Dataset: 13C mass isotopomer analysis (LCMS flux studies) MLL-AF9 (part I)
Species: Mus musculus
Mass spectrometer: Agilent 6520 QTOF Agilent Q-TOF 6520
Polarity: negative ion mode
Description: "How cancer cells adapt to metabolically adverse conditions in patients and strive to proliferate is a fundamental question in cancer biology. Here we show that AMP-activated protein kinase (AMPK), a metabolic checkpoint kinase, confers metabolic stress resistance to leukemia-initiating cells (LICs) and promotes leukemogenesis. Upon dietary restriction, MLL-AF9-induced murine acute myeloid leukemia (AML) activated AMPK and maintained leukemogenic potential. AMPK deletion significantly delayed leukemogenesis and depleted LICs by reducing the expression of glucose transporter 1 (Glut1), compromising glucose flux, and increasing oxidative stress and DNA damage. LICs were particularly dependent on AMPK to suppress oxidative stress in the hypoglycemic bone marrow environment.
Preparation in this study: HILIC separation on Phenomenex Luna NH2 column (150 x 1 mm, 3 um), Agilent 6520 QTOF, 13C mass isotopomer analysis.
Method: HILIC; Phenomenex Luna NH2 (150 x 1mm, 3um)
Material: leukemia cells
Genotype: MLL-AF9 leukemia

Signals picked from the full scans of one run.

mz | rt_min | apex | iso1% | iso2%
747.517 | 3.91 | 2.9e4 | - | -
748.520 | 3.96 | 1.3e4 | - | -
721.500 | 3.96 | 7.0e3 | - | -
773.533 | 3.97 | 5.7e4 | 46 | 13
455.351 | 3.99 | 9.0e3 | 39 | -
235.179 | 3.99 | 6.0e3 | - | -
171.138 | 4.01 | 9.5e3 | 16 | -
367.356 | 4.22 | 6.2e3 | 32 | -
157.122 | 4.24 | 3.6e4 | 10 | -
600.233 | 4.24 | 7.6e3 | - | -
405.154 | 4.27 | 5.1e4 | - | -
285.097 | 4.27 | 1.1e4 | 27 | 14
790.518 | 4.31 | 1.2e4 | - | -
792.519 | 4.34 | 5.8e3 | 45 | -
465.166 | 4.36 | 2.6e4 | 37 | -
407.155 | 4.36 | 6.8e3 | - | -
791.520 | 4.36 | 6.1e3 | - | -
599.231 | 4.39 | 1.5e4 | - | -
525.142 | 4.42 | 8.6e3 | - | -
192.048 | 4.46 | 1.3e5 | 13 | 6
333.090 | 4.46 | 1.1e5 | 19 | 7
289.100 | 4.46 | 2.9e4 | 20 | 7
369.067 | 4.46 | 7.8e3 | 21 | 42
271.100 | 4.46 | 7.2e3 | - | -
406.157 | 4.47 | 1.6e4 | - | -
143.106 | 4.49 | 6.7e3 | 13 | -
491.340 | 4.64 | 5.9e3 | 45 | 28
164.070 | 4.66 | 4.3e4 | - | -
116.071 | 4.72 | 1.5e4 | - | -
203.081 | 4.91 | 1.3e4 | 15 | -
597.303 | 4.94 | 1.2e4 | - | -
148.043 | 4.97 | 8.1e3 | 13 | -
883.534 | 4.99 | 3.3e4 | 54 | -
857.518 | 5.02 | 3.9e4 | 49 | -
182.012 | 5.07 | 7.3e3 | - | -
747.518 | 5.11 | 1.1e5 | 43 | -
721.501 | 5.11 | 7.8e3 | 49 | -
571.287 | 5.12 | 1.1e4 | 33 | 9
179.055 | 5.16 | 7.9e3 | - | -
169.006 | 5.16 | 6.4e3 | - | -
807.502 | 5.17 | 4.5e4 | 47 | 13
599.318 | 5.19 | 3.8e4 | 31 | 8
761.578 | 5.21 | 2.6e4 | 50 | -
687.545 | 5.21 | 9.2e3 | - | -
228.080 | 5.22 | 8.7e3 | 16 | -
125.017 | 5.24 | 1.5e4 | 9 | -
737.536 | 5.26 | 8.2e4 | 42 | 44
833.518 | 5.26 | 6.4e4 | 48 | 15
215.032 | 5.27 | 1.2e4 | - | -
477.370 | 5.27 | 6.3e3 | - | -
773.533 | 5.32 | 1.9e4 | - | -
860.537 | 5.32 | 8.1e3 | - | -
763.587 | 5.36 | 6.7e3 | - | -
740.522 | 5.37 | 1.8e4 | - | -
774.537 | 5.39 | 9.3e3 | - | -
859.532 | 5.41 | 1.7e4 | - | -
741.529 | 5.46 | 8.5e3 | - | -
135.030 | 5.47 | 4.5e4 | 8 | -
734.534 | 5.49 | 8.0e4 | 46 | -
736.534 | 5.54 | 3.8e4 | - | -
869.554 | 5.54 | 7.3e3 | 54 | -
114.055 | 5.62 | 4.7e4 | - | -
775.547 | 5.64 | 1.0e4 | - | -
715.434 | 5.66 | 9.5e3 | 48 | 44
742.526 | 5.67 | 7.4e3 | - | -
843.544 | 5.67 | 6.8e3 | - | -
764.551 | 5.82 | 6.4e3 | - | -
208.064 | 5.94 | 6.0e3 | 15 | -
768.516 | 5.99 | 3.7e4 | - | -
766.516 | 6.04 | 8.8e4 | 44 | -
716.520 | 6.04 | 7.8e3 | - | -
790.559 | 6.07 | 3.4e4 | - | -
769.518 | 6.07 | 1.4e4 | 29 | -
791.563 | 6.14 | 1.7e4 | - | -
192.065 | 6.46 | 8.8e3 | - | -
303.049 | 6.46 | 6.5e3 | - | -
267.072 | 6.57 | 4.6e4 | 13 | 2
465.169 | 6.57 | 8.7e3 | - | -
130.050 | 6.59 | 4.2e4 | - | -
794.532 | 6.59 | 3.1e4 | - | -
816.572 | 6.64 | 3.4e4 | 50 | -
792.533 | 6.69 | 7.0e4 | 47 | -
795.534 | 6.71 | 1.3e4 | 31 | 8
818.554 | 6.77 | 1.9e4 | - | -
820.552 | 6.92 | 9.1e3 | - | -
842.585 | 6.94 | 8.8e3 | 56 | -
190.053 | 6.96 | 1.2e4 | 10 | -
819.552 | 6.99 | 1.0e4 | - | -
175.042 | 7.01 | 8.7e3 | - | -
166.017 | 7.02 | 1.6e4 | 8 | -
241.118 | 7.06 | 6.0e3 | - | -
292.071 | 7.12 | 9.4e3 | - | -
180.065 | 7.17 | 2.6e4 | 12 | -
242.079 | 7.19 | 1.2e4 | - | -
881.569 | 7.22 | 1.4e4 | 50 | -
907.584 | 7.29 | 6.2e3 | 54 | -
381.109 | 7.37 | 1.6e4 | - | -
286.976 | 7.39 | 7.5e3 | 11 | -
596.524 | 7.39 | 7.5e3 | - | -
126.003 | 7.41 | 3.9e4 | 4 | -
499.050 | 7.41 | 2.9e4 | - | -
249.020 | 7.42 | 3.8e4 | 7 | 11
749.079 | 7.42 | 9.0e3 | 24 | 37
624.065 | 7.42 | 8.3e3 | 21 | 27
874.095 | 7.42 | 6.0e3 | 27 | 41
271.003 | 7.44 | 3.0e4 | - | -
521.033 | 7.44 | 9.3e3 | - | -
501.065 | 7.44 | 6.6e3 | - | -
124.007 | 7.46 | 8.2e5 | 3 | -
676.457 | 7.57 | 8.8e3 | - | -
835.534 | 7.79 | 1.2e5 | - | -
886.552 | 7.79 | 4.8e4 | - | -
885.549 | 7.84 | 9.1e4 | - | -
836.537 | 7.84 | 5.5e4 | 31 | 8
809.517 | 7.84 | 2.1e4 | 49 | 15
572.480 | 7.91 | 3.3e5 | 37 | 37
862.553 | 7.92 | 5.1e4 | - | -
752.537 | 7.92 | 1.8e4 | - | -
861.549 | 7.97 | 1.0e5 | - | -
887.559 | 7.97 | 2.0e4 | - | -
754.534 | 7.97 | 9.0e3 | - | -
863.555 | 7.99 | 1.5e4 | - | -
888.573 | 7.99 | 7.4e3 | - | -
802.556 | 8.01 | 9.4e3 | - | -
647.464 | 8.02 | 1.0e4 | 41 | -
673.480 | 8.06 | 6.1e3 | - | -
753.540 | 8.07 | 8.3e3 | - | -
659.537 | 8.09 | 8.2e3 | 45 | -
367.242 | 8.12 | 7.4e3 | - | -
808.518 | 8.12 | 7.4e3 | - | -
775.548 | 8.16 | 3.9e4 | 52 | 15
782.502 | 8.16 | 1.6e4 | 48 | -
270.974 | 8.19 | 9.5e3 | 20 | 10
300.038 | 8.22 | 2.2e5 | 10 | 6
118.050 | 8.22 | 2.7e4 | - | -
959.568 | 8.22 | 1.6e4 | 48 | 19
933.552 | 8.22 | 1.6e4 | 49 | 17
216.067 | 8.24 | 2.5e4 | 13 | -
983.569 | 8.24 | 1.2e4 | 58 | 33
873.569 | 8.24 | 7.8e3 | 48 | 17
221.011 | 8.26 | 4.3e4 | 13 | 6
216.068 | 8.26 | 2.7e4 | - | -
298.988 | 8.26 | 1.6e4 | - | -
215.071 | 8.26 | 6.7e3 | - | -
634.519 | 8.26 | 6.6e3 | 42 | 13
148.990 | 8.26 | 6.6e3 | - | -
186.044 | 8.41 | 3.8e4 | - | -
187.041 | 8.44 | 1.7e5 | 7 | 2
186.110 | 8.44 | 8.2e3 | - | -
115.020 | 8.47 | 1.1e4 | - | -
732.481 | 8.51 | 2.1e4 | - | -
733.485 | 8.56 | 9.2e3 | 31 | -
758.497 | 8.69 | 2.6e4 | 44 | 14
784.513 | 8.69 | 8.1e3 | - | -
147.065 | 8.72 | 8.0e3 | - | -
778.553 | 8.77 | 1.7e4 | - | -
203.019 | 8.79 | 1.6e4 | - | -
145.061 | 8.81 | 9.6e5 | 6 | -
109.040 | 8.82 | 7.5e3 | - | -
205.017 | 8.82 | 6.1e3 | - | -
127.050 | 8.84 | 8.2e4 | - | -
738.507 | 8.84 | 1.4e4 | 47 | -
524.298 | 8.86 | 5.8e4 | 29 | 6
780.547 | 8.87 | 8.6e3 | 46 | -
779.556 | 8.99 | 7.9e3 | - | -
218.102 | 9.02 | 2.3e4 | 14 | -
325.032 | 9.02 | 8.9e3 | - | -
688.491 | 9.06 | 6.1e3 | - | -
804.566 | 9.09 | 7.2e3 | - | -
496.266 | 9.24 | 8.2e3 | 29 | -
764.528 | 9.27 | 8.0e3 | - | -
746.512 | 9.31 | 8.9e3 | - | -
838.399 | 9.32 | 1.0e4 | - | -
128.034 | 9.39 | 3.0e5 | - | -
178.050 | 9.41 | 7.0e3 | 16 | -
129.038 | 9.46 | 1.9e4 | - | -
131.045 | 9.52 | 1.6e5 | 6 | 1
114.020 | 9.52 | 2.1e4 | - | -
113.035 | 9.54 | 2.9e4 | - | -
146.046 | 9.61 | 9.8e3 | - | -
218.090 | 9.69 | 8.4e3 | - | -
217.082 | 9.76 | 7.1e4 | - | -
192.032 | 9.86 | 3.8e4 | 11 | 6
154.061 | 9.86 | 3.4e4 | 10 | -
834.528 | 9.86 | 1.3e4 | - | -
187.071 | 9.87 | 2.3e4 | 10 | -
740.520 | 9.97 | 6.2e3 | - | -
218.085 | 10.02 | 7.3e3 | - | -
203.066 | 10.04 | 1.7e4 | - | -
173.057 | 10.06 | 8.0e3 | - | -
714.507 | 10.12 | 1.2e4 | - | -
256.085 | 10.14 | 6.3e3 | 13 | -
214.047 | 10.17 | 5.5e4 | 9 | 2
350.108 | 10.24 | 6.0e3 | 21 | -
175.048 | 10.32 | 6.1e3 | - | -
249.031 | 10.32 | 6.0e3 | - | -
673.480 | 10.34 | 6.0e3 | 45 | -
647.464 | 10.39 | 1.0e4 | - | -
135.029 | 10.41 | 2.0e4 | 6 | -
256.089 | 10.51 | 6.1e3 | - | -
